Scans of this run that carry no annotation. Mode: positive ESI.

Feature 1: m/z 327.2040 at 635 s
310.1710:0.25
267.1861:1.00
267.1344:0.35
250.1769:0.33
225.1737:0.24
225.0775:0.27
215.0921:0.24
213.1627:0.34
204.9884:0.33
173.1402:0.24
159.0947:0.27
143.0462:0.23
105.0764:0.43
91.0534:0.24

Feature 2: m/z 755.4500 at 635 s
746.0635:0.46
745.1664:1.00
718.3481:0.44
697.4993:0.63
681.3678:0.77
556.7960:0.44
542.2265:0.65
494.9823:0.50
398.8434:0.42
305.1538:0.54
241.0027:0.42
199.0999:0.67
139.9181:0.58
73.0000:0.60

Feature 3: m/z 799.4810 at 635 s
790.3054:0.50
730.1840:0.47
723.3199:0.38
715.3121:0.65
659.3456:0.37
620.0012:0.49
615.1307:0.38
579.8124:0.46
568.4477:0.54
541.0322:0.85
527.2413:0.65
317.1526:0.91
250.1769:0.44
89.0642:1.00

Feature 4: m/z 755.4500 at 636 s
720.5638:0.59
711.9310:0.87
694.0961:0.74
672.3151:0.95
658.0140:0.56
621.8597:0.64
574.3412:0.74
572.7380:0.51
540.2909:0.77
524.2350:0.69
516.2857:0.56
479.1404:0.54
423.1977:0.51
390.1929:1.00

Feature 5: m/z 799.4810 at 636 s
799.4864:1.00
782.4420:0.04
781.4031:0.04
758.0362:0.04
756.4135:0.06
738.5219:0.08
717.3678:0.05
683.2706:0.07
487.1848:0.04
372.1679:0.04
338.2890:0.03
309.2040:0.11
189.1265:0.05
98.9274:0.04

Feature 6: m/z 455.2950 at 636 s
415.2436:0.81
411.2449:0.42
387.2288:0.50
379.3041:0.59
349.2649:0.84
289.1914:0.45
183.1228:0.38
163.0744:0.41
159.1378:0.50
154.0643:0.53
135.0514:1.00
123.1149:0.37
123.0860:0.78
83.0877:0.40

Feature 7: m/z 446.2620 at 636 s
407.1475:0.57
405.2302:1.00
405.2094:0.53
385.3288:0.49
366.2001:0.47
364.2661:0.94
364.2339:0.45
311.0972:0.55
300.1933:0.70
228.2371:0.64
203.1467:0.51
177.0339:0.51
175.0184:0.49
161.1412:0.94

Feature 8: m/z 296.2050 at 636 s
281.1750:0.61
278.2032:0.99
278.1915:0.74
267.1717:0.85
256.2643:0.51
227.1060:0.66
211.1188:1.00
208.1246:0.82
187.1285:0.65
185.1277:0.61
121.1022:0.57
121.0687:0.42
119.0827:0.53
107.0941:0.96

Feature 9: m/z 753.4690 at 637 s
753.4748:1.00
747.6319:0.03
745.8634:0.04
732.4562:0.03
713.0131:0.03
708.2462:0.03
702.4319:0.03
693.4764:0.03
579.3229:0.04
572.2695:0.03
438.2115:0.06
437.2864:0.03
377.3053:0.03
206.1626:0.03

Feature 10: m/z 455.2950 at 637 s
414.2510:0.77
374.3920:0.42
311.2635:0.47
299.1694:0.47
271.1427:0.63
256.1599:0.45
253.1349:0.41
224.1179:0.65
195.1027:0.40
193.1014:0.40
165.0558:0.48
135.1227:0.48
135.0423:1.00
83.0848:0.43

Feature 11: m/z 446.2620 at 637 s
437.2708:0.44
405.2593:0.86
387.2831:0.44
383.2968:0.44
365.2875:0.41
365.2099:0.76
271.2021:0.59
266.0669:0.42
261.1853:0.39
235.1498:0.45
229.1683:0.39
219.1019:0.42
179.0997:1.00
175.1378:0.58

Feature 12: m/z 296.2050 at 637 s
282.1422:0.54
278.2025:0.35
264.1880:0.62
227.1103:1.00
213.1324:0.47
212.1084:0.38
211.0902:0.45
199.1441:0.60
184.1122:0.47
174.1272:0.63
169.1047:0.36
135.1186:0.46
107.0912:0.57
91.0593:0.61

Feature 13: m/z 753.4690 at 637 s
753.4738:1.00
694.1970:0.04
693.4796:0.04
678.6137:0.03
671.9507:0.03
572.3315:0.03
543.2889:0.04
504.7109:0.15
418.2443:0.03
397.1604:0.04
395.2822:0.03
269.2528:0.04
159.0597:0.03
140.0837:0.03

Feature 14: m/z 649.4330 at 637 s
618.9522:0.40
609.1713:0.67
532.0286:0.60
526.4285:0.67
504.1832:0.33
481.2186:0.33
386.2691:0.31
371.1196:1.00
361.2346:0.36
354.1945:0.96
349.2863:0.38
329.1432:0.41
293.2321:0.40
275.2383:0.36

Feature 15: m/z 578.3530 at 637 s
483.8194:0.48
468.7376:0.51
467.2994:0.44
455.8112:0.48
452.3038:0.57
446.3432:0.81
327.1446:0.54
320.2304:0.43
299.1165:0.44
297.1870:0.52
254.8179:0.40
205.0770:0.40
183.1368:0.40
60.0565:1.00

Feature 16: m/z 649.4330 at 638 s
621.4030:0.41
609.1729:0.43
606.3082:0.61
603.3975:0.41
591.2650:0.54
577.3860:1.00
568.1324:0.57
491.2863:0.41
431.8365:0.41
323.7091:0.60
300.2005:0.43
265.1691:0.44
211.0884:0.43
133.0898:0.46

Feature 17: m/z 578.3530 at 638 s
550.0181:0.48
548.4780:0.43
543.0599:0.57
531.2731:0.46
491.3549:0.67
491.3120:0.43
460.3706:0.46
418.7515:0.44
417.3174:1.00
411.2190:0.72
394.7676:0.76
364.1841:0.63
280.1083:0.56
171.0761:0.44

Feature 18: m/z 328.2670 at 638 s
328.2649:1.00
312.1925:0.36
289.1882:0.17
288.2771:0.14
288.1919:0.17
254.1032:0.17
253.2881:0.17
226.8740:0.16
217.8773:0.15
187.1194:0.26
171.1096:0.13
148.0811:0.14
123.1250:0.18
111.0508:0.18

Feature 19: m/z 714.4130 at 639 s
714.4135:1.00
667.4029:0.56
650.4247:0.37
629.3284:0.46
628.6173:0.38
577.3311:0.57
573.0414:0.40
548.8114:0.44
545.1575:0.52
411.2518:0.38
400.9527:0.67
373.0479:0.35
259.1728:0.40
162.1010:0.38

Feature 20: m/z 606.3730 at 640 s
606.3788:1.00
584.4962:0.07
577.3784:0.07
564.3052:0.12
508.0940:0.08
422.2018:0.09
397.1778:0.07
377.2213:0.10
323.1539:0.11
323.1037:0.10
322.1802:0.08
282.1873:0.09
211.1288:0.06
187.1533:0.08

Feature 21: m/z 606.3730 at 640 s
577.8770:0.28
565.2427:0.33
556.6584:0.30
543.3466:0.38
505.2784:0.28
503.3412:0.27
443.1953:1.00
418.4456:0.28
375.3090:0.39
345.2444:0.34
319.2758:0.39
228.1660:0.32
224.1996:0.36
119.0908:0.28

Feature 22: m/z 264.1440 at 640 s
264.1436:0.58
249.1596:0.37
249.1529:0.74
248.1418:0.48
235.1373:0.60
222.1283:0.91
221.1333:0.26
221.1198:1.00
209.1171:0.37
208.1141:0.88
207.1133:0.29
207.1044:0.40
194.0979:0.66
181.9422:0.26

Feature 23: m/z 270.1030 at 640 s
255.1223:0.77
255.1086:0.80
255.1017:0.44
242.0934:0.48
222.1339:0.39
213.0666:0.46
199.1394:0.31
192.0838:0.41
186.1887:0.30
184.1189:0.77
172.1275:0.39
169.1077:0.36
133.1042:1.00
123.1186:0.33

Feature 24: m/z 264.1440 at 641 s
264.1436:0.35
249.1484:0.19
235.1392:0.14
222.1378:0.24
222.1228:0.28
221.1198:0.14
221.1108:0.12
220.1098:0.12
208.1136:1.00
207.1066:0.30
206.1005:0.14
194.1096:0.12
180.0786:0.31
124.0952:0.13

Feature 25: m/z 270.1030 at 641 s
255.1156:1.00
243.1111:0.28
228.1100:0.21
226.0724:0.46
214.0729:0.23
213.0555:0.20
185.1221:0.35
171.1026:0.79
159.1181:0.42
158.1553:0.26
155.1190:0.20
132.0591:0.23
130.0692:0.48
93.0724:0.23

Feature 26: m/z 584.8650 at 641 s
537.9943:0.42
521.3226:0.31
499.3238:0.42
449.2432:0.52
420.9867:0.42
411.7119:0.50
410.7386:1.00
402.1611:0.31
393.2575:0.32
323.1419:0.31
261.1494:0.46
237.0873:0.30
235.1144:0.50
178.0881:0.56

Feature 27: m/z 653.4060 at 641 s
636.4821:0.42
572.2942:0.42
481.0486:0.41
431.1310:0.41
362.7424:0.41
355.1923:0.39
351.2180:0.68
349.1876:0.50
345.1375:0.41
301.1548:0.39
259.1740:1.00
252.9822:0.38
183.1794:0.45
164.1187:0.41

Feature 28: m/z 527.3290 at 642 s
500.2861:0.51
487.3130:0.59
487.2712:0.80
478.3963:0.59
381.1340:1.00
309.1273:0.59
299.2521:0.65
262.9855:0.55
245.1280:0.76
228.1739:0.47
226.1776:0.53
136.0504:0.57
129.0756:0.49
125.1012:0.65

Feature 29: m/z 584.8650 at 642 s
568.3727:0.94
544.3027:0.60
512.2535:0.65
493.7031:0.69
445.2269:0.60
375.2181:0.79
375.1687:0.60
363.2136:0.71
330.1890:0.85
327.1389:0.88
281.1983:1.00
260.1146:0.73
206.1666:0.62
163.0254:0.94

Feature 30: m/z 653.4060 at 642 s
630.4089:1.00
607.9974:0.36
571.2676:0.47
563.2886:0.40
559.3842:0.46
549.0510:0.39
514.3083:0.36
454.3140:0.43
435.2018:0.39
404.3398:0.35
389.7283:0.36
339.1889:0.39
325.2149:0.46
229.1463:0.37

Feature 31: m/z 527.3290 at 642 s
513.2274:0.63
459.5372:0.65
417.1832:0.50
402.2081:0.67
373.7457:0.71
356.3082:0.79
356.1006:0.94
355.1855:0.75
350.2283:0.50
340.2120:0.71
327.1378:1.00
277.2629:0.65
219.1832:0.52
218.1279:0.52

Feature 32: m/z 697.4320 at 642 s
697.4216:1.00
684.3819:0.75
662.9238:0.64
640.3502:0.58
601.1276:0.86
575.6740:0.54
567.9883:0.60
547.6740:0.77
414.2300:0.73
411.3192:0.54
372.1662:0.54
327.7102:0.49
177.1180:0.81
171.0165:0.49

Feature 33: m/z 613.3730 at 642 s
605.3752:0.55
577.3670:0.52
534.3495:0.57
532.0095:0.67
467.2528:0.50
410.1764:0.79
391.2354:0.52
391.1739:1.00
372.6924:0.57
353.0958:0.52
327.2097:0.64
252.1559:0.62
229.2678:0.52
215.1271:0.90

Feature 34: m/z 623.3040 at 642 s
623.2982:0.07
615.3575:0.04
593.3839:0.05
560.4709:0.05
496.4094:0.07
428.7321:0.05
409.2671:0.10
334.0686:0.04
328.1517:0.05
327.1425:1.00
305.2412:0.04
300.8463:0.04
297.1799:0.06
295.1707:0.05

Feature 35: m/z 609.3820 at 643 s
573.2999:0.57
565.3218:0.74
532.7012:0.65
504.3508:0.80
494.2855:0.76
435.3113:0.67
427.2101:0.52
406.7503:0.59
380.9468:0.61
341.2593:1.00
316.1825:0.67
279.0918:0.50
131.0691:0.52
103.0810:0.83

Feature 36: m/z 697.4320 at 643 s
697.4238:1.00
691.3573:0.20
681.3564:0.34
679.3057:0.26
633.2238:0.17
583.3026:0.16
567.5579:0.24
497.2818:0.29
458.1789:0.17
447.2270:0.15
406.3311:0.24
394.2004:0.31
349.2621:0.16
233.1867:0.17

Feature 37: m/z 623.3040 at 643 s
623.2990:0.15
551.3658:0.07
524.2852:0.09
475.2872:0.07
444.2590:0.12
421.2052:0.08
328.1516:0.11
327.1397:1.00
288.0575:0.09
274.1711:0.08
253.1222:0.09
221.1194:0.07
219.1068:0.07
203.1099:0.07

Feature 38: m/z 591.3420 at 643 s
575.3533:0.27
562.8610:0.28
556.2670:0.46
556.2471:0.61
509.3671:1.00
505.3244:0.28
489.3907:0.26
474.2637:0.30
381.2201:0.25
355.1772:0.26
338.0093:0.28
322.1780:0.26
313.1988:0.72
309.1285:0.44

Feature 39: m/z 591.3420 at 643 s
563.3734:0.38
562.3748:1.00
551.2761:0.45
545.1643:0.31
532.4393:0.39
509.3035:0.77
487.1498:0.31
464.2357:0.39
445.6962:0.30
434.2625:0.35
418.7771:0.35
416.2921:0.59
295.1778:0.41
188.1118:0.34

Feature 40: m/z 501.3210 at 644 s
501.3203:1.00
455.2907:0.16
403.3253:0.17
385.1920:0.12
385.1838:0.26
379.1728:0.22
379.1603:0.29
343.2357:0.12
343.1549:0.13
320.1387:0.21
319.1457:0.45
302.1827:0.19
222.1360:0.14
69.0488:0.17

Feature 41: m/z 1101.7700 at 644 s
1082.6151:0.35
1061.9294:0.41
992.8855:0.37
963.4573:0.39
945.1294:0.46
899.0894:0.39
768.5038:0.43
728.0244:0.67
548.1459:0.35
544.2244:0.41
405.2262:1.00
399.2669:0.76
385.2354:0.37
147.1192:0.56

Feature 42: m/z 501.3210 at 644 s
501.3176:1.00
484.3293:0.14
467.2951:0.16
461.2810:0.25
458.8343:0.15
419.1895:0.14
379.1595:0.83
319.1353:0.66
303.2048:0.15
301.0814:0.14
273.1906:0.21
266.2221:0.15
225.9357:0.16
162.0176:0.14

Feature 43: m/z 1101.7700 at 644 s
1096.5593:0.27
1067.2350:0.35
1043.0741:0.25
930.2454:0.81
895.9182:1.00
882.7918:0.34
834.4140:0.56
756.6819:0.27
631.2665:0.24
629.1286:0.25
613.7876:0.34
461.2350:0.28
445.0000:0.29
422.7652:0.52

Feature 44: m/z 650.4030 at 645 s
628.0618:0.70
611.1949:0.68
610.3256:0.48
609.4540:1.00
609.3365:0.52
528.9623:0.59
510.8888:0.48
407.2291:0.48
374.3080:0.62
353.1741:0.54
347.1504:0.59
326.3254:0.55
287.1694:0.61
271.1218:0.50

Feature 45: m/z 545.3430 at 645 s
527.3719:0.95
522.8225:0.75
499.2959:1.00
490.3439:0.75
433.2626:0.60
432.2689:0.78
429.2959:0.75
423.2121:0.80
343.2295:0.60
285.7637:0.75
283.0581:0.75
254.1446:0.62
191.1873:0.95
123.9436:0.65

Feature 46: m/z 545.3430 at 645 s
536.3339:0.67
477.1677:1.00
435.2439:0.38
432.1227:0.39
423.0591:0.36
409.1328:0.41
363.1625:0.36
321.2765:0.44
289.1570:0.61
285.8636:0.34
281.1494:0.64
154.0747:0.33
108.0573:0.33
64.9793:0.39

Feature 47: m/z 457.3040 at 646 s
439.3456:1.00
439.3282:0.83
439.3157:0.51
317.1729:0.72
275.1168:0.69
253.1617:0.75
242.1363:0.81
201.1282:0.93
197.1357:0.43
151.1502:0.51
135.0497:0.45
135.0439:0.50
123.1192:0.65
109.0988:0.58

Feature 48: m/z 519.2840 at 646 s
510.8455:0.39
502.3274:0.16
479.2838:0.10
438.1766:0.21
438.1587:1.00
397.2095:0.12
397.1374:0.36
395.1162:0.12
343.1609:0.11
287.1577:0.11
282.9965:0.15
260.1088:0.52
205.0679:0.12
200.1259:0.14

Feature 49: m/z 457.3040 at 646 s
439.3239:0.91
429.3464:0.60
396.3449:0.79
329.2664:0.63
299.1689:0.53
261.1515:0.48
259.1444:0.58
171.1135:0.49
163.1615:0.57
149.1398:0.70
147.1170:0.72
135.0425:1.00
109.1012:0.83
95.0871:0.46

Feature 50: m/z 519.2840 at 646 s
519.2795:0.44
439.1938:0.12
438.1686:1.00
438.1530:0.56
437.1110:0.07
422.2735:0.12
420.2007:0.10
407.1867:0.06
397.1333:0.23
336.1825:0.06
316.1758:0.10
286.0486:0.06
274.1273:0.12
199.0325:0.07

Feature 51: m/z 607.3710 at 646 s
607.3710:1.00
567.1816:0.13
500.5463:0.12
476.2269:0.36
429.7404:0.25
416.1174:0.13
372.6858:0.17
334.8765:0.12
308.1760:0.16
304.1898:0.12
296.8783:0.13
117.0907:0.13
113.0598:0.14
103.0757:0.18

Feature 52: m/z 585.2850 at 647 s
554.7419:0.65
545.2804:0.55
541.2715:0.80
396.3446:0.57
386.2764:0.80
330.2480:1.00
318.0816:0.65
306.1907:0.86
305.1939:0.80
257.1486:0.57
255.1634:0.69
159.1486:0.57
159.1211:0.61
152.0773:0.55

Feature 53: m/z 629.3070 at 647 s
615.2612:0.56
575.3787:1.00
568.4488:0.62
543.2996:0.62
541.2874:0.92
490.2977:0.58
486.2397:0.64
479.0895:0.66
339.2360:0.54
337.1224:0.62
315.0710:0.54
283.1936:0.68
283.0745:0.56
178.1125:0.50

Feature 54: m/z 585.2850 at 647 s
539.3652:0.75
526.3647:0.57
489.2145:0.69
487.7495:0.53
475.3505:1.00
434.3387:0.61
387.1924:0.49
333.2059:0.55
305.1873:0.51
294.1367:0.49
278.1759:0.65
272.1395:0.49
253.2084:0.90
106.0715:0.49

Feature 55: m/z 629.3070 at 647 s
612.3514:0.83
611.2507:0.46
588.3633:0.42
559.7825:0.41
551.3126:0.68
478.2690:0.64
476.6945:0.49
433.2157:0.58
429.2215:0.41
418.1176:0.44
316.2792:0.58
300.1437:1.00
280.1837:0.37
100.1073:0.37

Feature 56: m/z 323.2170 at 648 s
295.2356:0.56
282.2242:0.32
227.1510:0.90
225.1491:0.55
200.2095:0.71
189.1726:0.76
171.1129:0.31
123.1224:1.00
119.0901:0.38
109.1055:0.36
95.0828:0.76
95.0522:0.40
83.0893:0.32
80.9673:0.31

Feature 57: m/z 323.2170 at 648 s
282.2783:0.53
273.2690:0.31
262.0916:0.30
252.1762:0.34
219.1480:1.00
209.1367:0.27
200.1944:0.26
165.0617:0.26
136.0582:0.31
133.1027:0.35
119.0918:0.34
117.0719:0.26
95.0856:0.30
62.9866:0.31

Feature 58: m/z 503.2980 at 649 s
474.8125:0.26
467.8177:0.36
467.3141:0.33
423.2079:0.46
402.1620:0.35
382.3176:0.39
381.1625:0.77
380.1853:1.00
380.1595:0.47
333.2484:0.39
320.3392:0.26
279.1764:0.26
184.8921:0.60
182.0320:0.39

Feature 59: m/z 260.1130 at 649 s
246.1288:0.23
246.1025:0.14
245.1638:0.16
245.1256:0.93
245.1151:1.00
244.1167:0.47
232.1210:0.14
220.1741:0.21
210.1041:0.13
165.1230:0.13
150.9653:0.15
118.9173:0.22
107.0768:0.31
81.0667:0.13

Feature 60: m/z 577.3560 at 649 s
560.4211:0.51
537.2693:0.60
521.2114:0.35
497.0799:0.49
432.2703:0.42
340.1252:0.35
320.3683:0.53
316.2744:0.37
237.1302:0.41
229.1505:0.63
217.1630:0.68
212.1501:0.56
187.0458:1.00
111.1244:0.42

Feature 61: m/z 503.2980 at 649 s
484.3099:0.38
467.8046:0.99
467.3168:1.00
467.2994:0.30
463.2429:0.26
385.1951:0.32
385.1754:0.36
381.1482:0.31
380.1603:0.58
379.1671:0.27
274.2023:0.36
242.9549:0.49
190.0041:0.31
131.1309:0.28

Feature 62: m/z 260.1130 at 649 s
246.1205:0.06
245.1222:1.00
245.1078:0.18
233.0945:0.13
232.1097:0.06
231.1080:0.19
230.0927:0.11
225.8750:0.11
204.1453:0.06
150.9801:0.11
135.0857:0.06
117.0721:0.09
108.0877:0.05
103.0551:0.07

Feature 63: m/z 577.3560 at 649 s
559.0217:0.37
517.2650:0.77
434.9851:0.26
416.3342:0.27
400.2368:0.51
387.1872:0.59
385.1820:1.00
323.2053:0.25
321.2093:0.28
300.1190:0.26
275.1649:0.32
173.1031:0.31
155.0744:0.25
83.0856:0.25

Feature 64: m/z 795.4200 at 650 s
754.9812:0.44
745.4432:0.44
713.1127:0.44
708.8470:0.60
671.2557:0.56
626.7871:0.64
609.1998:0.45
585.6230:0.45
465.2726:0.44
458.2965:1.00
316.1704:0.93
233.1514:0.45
231.1720:0.56
86.0649:0.60

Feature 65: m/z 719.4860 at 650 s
719.4908:1.00
678.3933:0.03
648.3126:0.04
638.3333:0.03
637.4033:0.03
609.3391:0.03
550.1836:0.03
546.3079:0.03
489.2654:0.03
233.0810:0.03
216.1177:0.03
193.1448:0.03
133.0897:0.05
115.0764:0.03

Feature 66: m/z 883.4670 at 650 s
883.4642:1.00
867.5996:0.03
797.0898:0.05
734.7213:0.03
674.8401:0.03
670.9567:0.03
648.1956:0.03
615.3497:0.03
581.1867:0.03
547.4275:0.06
486.1543:0.05
416.2608:0.03
385.1912:0.03
95.0346:0.05

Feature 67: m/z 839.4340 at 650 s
839.4230:1.00
818.8069:0.05
799.1930:0.05
777.5627:0.07
759.3305:0.15
707.9824:0.07
693.3496:0.04
669.4009:0.07
641.4576:0.04
479.2722:0.04
476.2397:0.04
388.1896:0.05
177.0862:0.07
166.0865:0.04

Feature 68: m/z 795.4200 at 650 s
795.4276:1.00
787.3418:0.23
710.5527:0.18
703.9930:0.11
629.8343:0.10
624.8937:0.09
611.3470:0.10
594.9909:0.14
577.0610:0.24
457.3019:0.17
410.3964:0.23
385.1822:0.10
355.2883:0.09
105.0760:0.12

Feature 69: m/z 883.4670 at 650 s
837.4280:0.60
804.5070:0.32
765.3706:0.35
746.4867:0.33
734.3092:0.31
715.3276:0.32
691.3774:0.69
641.1868:0.35
571.1197:0.44
563.3340:0.37
518.3429:1.00
472.2452:0.32
391.0785:0.92
184.0816:0.37

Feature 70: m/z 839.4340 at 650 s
839.4366:1.00
759.3311:0.10
757.3453:0.03
742.4205:0.03
725.5531:0.11
666.3569:0.11
595.4531:0.03
592.8589:0.05
559.0509:0.03
491.2694:0.03
442.2368:0.09
364.1131:0.03
295.1591:0.03
272.8031:0.06

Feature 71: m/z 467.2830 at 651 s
386.1848:0.24
385.1800:1.00

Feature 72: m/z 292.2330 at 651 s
278.1963:0.40
264.0948:0.33
263.0683:0.39
251.1445:0.39
251.0451:0.36
196.2056:0.36
176.0300:0.65
125.0986:0.38
123.1204:0.32
121.1008:0.60
117.0683:0.45
95.0913:0.51
81.0712:0.33
71.0555:1.00

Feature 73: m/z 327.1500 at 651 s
311.1881:0.37
311.1757:0.24
310.1904:0.30
310.1730:1.00
298.1078:0.19
267.1212:0.37
240.0957:0.36
239.0913:0.56
226.0797:0.41
225.0771:0.26
212.0687:0.21
211.0581:0.19
198.0595:0.23
161.0824:0.20

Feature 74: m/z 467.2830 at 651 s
387.1851:0.02
386.1886:0.17
386.1736:0.05
385.1805:1.00

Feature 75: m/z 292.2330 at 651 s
292.2342:0.46
235.1528:0.44
235.1325:0.44
234.1342:1.00
223.1384:0.59
221.1350:0.45
211.0670:0.77
208.1213:0.44
208.0932:0.63
201.0400:0.48
149.1431:0.44
135.0812:0.62
125.0865:0.94
91.0528:0.58

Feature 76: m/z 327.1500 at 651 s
311.1984:0.16
311.1799:0.26
310.1742:1.00
282.1571:0.13
281.1481:0.18
267.1199:0.12
259.1540:0.12
253.1094:0.27
240.1085:0.41
239.0885:0.36
226.0837:0.14
225.0743:0.47
212.0639:0.25
211.0640:0.12

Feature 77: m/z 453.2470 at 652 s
412.3005:0.42
411.9100:0.44
385.1824:1.00
377.3016:0.90
340.0607:0.42
266.1617:0.53
240.1421:0.41
214.1374:0.35
212.2396:0.57
211.2145:0.48
165.0713:0.44
161.9828:0.39
142.0297:0.39
108.0890:0.42

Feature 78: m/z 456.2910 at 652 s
448.2991:0.82
447.2975:0.59
417.1574:0.70
416.2882:1.00
416.2247:0.42
378.1736:0.41
369.2409:0.54
303.1582:0.50
190.0893:0.88
171.1050:0.62
155.0123:0.39
117.0967:0.57
117.0894:0.80
81.0351:0.59

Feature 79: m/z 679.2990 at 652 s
661.4549:0.52
639.3622:0.59
558.1579:1.00
483.7697:0.55
467.1065:0.55
447.8770:0.55
443.1435:0.66
419.1067:0.55
415.2706:0.57
409.7111:0.64
363.8568:0.50
349.2662:0.82
223.1726:0.64
139.0660:0.57

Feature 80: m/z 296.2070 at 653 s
256.2657:1.00
238.1596:0.21
226.1569:0.41
224.1503:0.30
212.1428:0.29
204.1186:0.29
195.1431:0.24
171.1107:0.28
170.1044:0.27
135.0750:0.24
121.1044:0.29
119.9671:0.20
116.1058:0.26
105.0762:0.29

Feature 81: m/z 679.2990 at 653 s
645.3574:0.98
643.0336:1.00
560.9869:0.60
533.2550:0.53
511.6681:0.70
465.2253:0.70
458.8837:0.89
398.0681:0.53
387.2495:0.62
281.1868:0.55
276.1483:0.62
242.1601:0.51
193.0274:0.72
139.9251:0.60

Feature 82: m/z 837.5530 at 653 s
837.5570:1.00
835.2888:0.02
820.4333:0.02
807.4552:0.02
797.5625:0.02
797.3183:0.01
766.9664:0.02
750.0307:0.02
724.9877:0.01
616.6424:0.01
554.2711:0.02
495.1033:0.01
477.2042:0.01
195.1269:0.01

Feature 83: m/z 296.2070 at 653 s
256.2698:1.00
251.1316:0.08
225.1528:0.08
213.1590:0.10
211.2047:0.12
211.1269:0.18
184.1597:0.09
178.1440:0.08
167.1695:0.09
166.0875:0.15
151.1132:0.10
105.0663:0.08
83.0964:0.13
55.0562:0.08

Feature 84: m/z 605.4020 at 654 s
578.3022:0.39
570.3856:0.43
546.2614:0.94
525.3627:0.43
517.2029:0.35
481.2025:0.43
464.2037:0.71
380.2113:0.36
376.1466:0.36
318.2536:0.35
305.9150:0.38
211.1137:0.48
161.0720:1.00
95.0846:0.35

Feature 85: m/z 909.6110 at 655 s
909.6169:1.00
898.1935:0.03
893.4879:0.02
749.0833:0.11
737.9180:0.09
702.2328:0.02
654.6932:0.06
644.4684:0.04
633.3525:0.02
617.8681:0.03
485.2881:0.02
479.2972:0.02
403.1450:0.02
106.0828:0.07

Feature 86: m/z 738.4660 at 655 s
722.5588:0.75
720.5289:0.27
675.7786:0.31
664.3529:0.24
634.3617:0.35
621.2206:0.30
607.2698:0.63
539.2842:0.24
530.0815:0.35
512.3124:0.24
377.1080:1.00
371.2423:0.24
335.1554:0.39
324.7074:0.24

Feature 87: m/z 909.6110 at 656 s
909.5978:1.00
892.5654:0.05
835.9312:0.03
792.4424:0.03
786.9520:0.04
681.0947:0.05
657.3219:0.03
626.2762:0.03
598.2388:0.03
587.0069:0.03
564.3615:0.02
177.1146:0.03
134.0900:0.04
105.0690:0.03

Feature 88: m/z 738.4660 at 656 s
738.4752:1.00
721.4796:0.05
698.4303:0.03
698.3972:0.05
693.3688:0.04
675.4519:0.07
640.0109:0.05
611.8201:0.05
460.3475:0.06
430.3390:0.03
321.1872:0.03
225.0835:0.04
133.0865:0.03
117.0986:0.05

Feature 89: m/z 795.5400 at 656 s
715.1227:0.82
682.0693:0.82
679.8230:0.67
665.6287:0.75
665.0967:0.85
659.1666:0.85
550.4986:0.82
549.3597:0.57
469.2106:0.62
443.1502:1.00
429.2820:0.60
346.1830:0.70
335.1511:0.57
278.9258:0.55

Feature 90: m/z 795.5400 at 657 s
795.5404:1.00
789.5191:0.04
781.9736:0.03
778.4565:0.05
655.3659:0.04
645.9149:0.05
641.3129:0.03
593.7460:0.04
566.2229:0.04
449.0661:0.02
338.1714:0.03
300.1857:0.02
203.1120:0.03
115.0364:0.02

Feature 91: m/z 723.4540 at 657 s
723.4626:1.00
642.8892:0.05
593.3621:0.05
582.4115:0.12
522.2623:0.06
510.7488:0.07
489.5952:0.08
414.0700:0.05
385.1957:0.07
385.1704:0.05
272.1455:0.16
254.2317:0.05
239.2483:0.12
111.0874:0.05

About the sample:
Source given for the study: cover crops
Preparation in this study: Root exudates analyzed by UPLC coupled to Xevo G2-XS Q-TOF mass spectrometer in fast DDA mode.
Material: root exudate
Project: CoverCrop RootExudates LCMS/MS DDA
Tags: cover crops
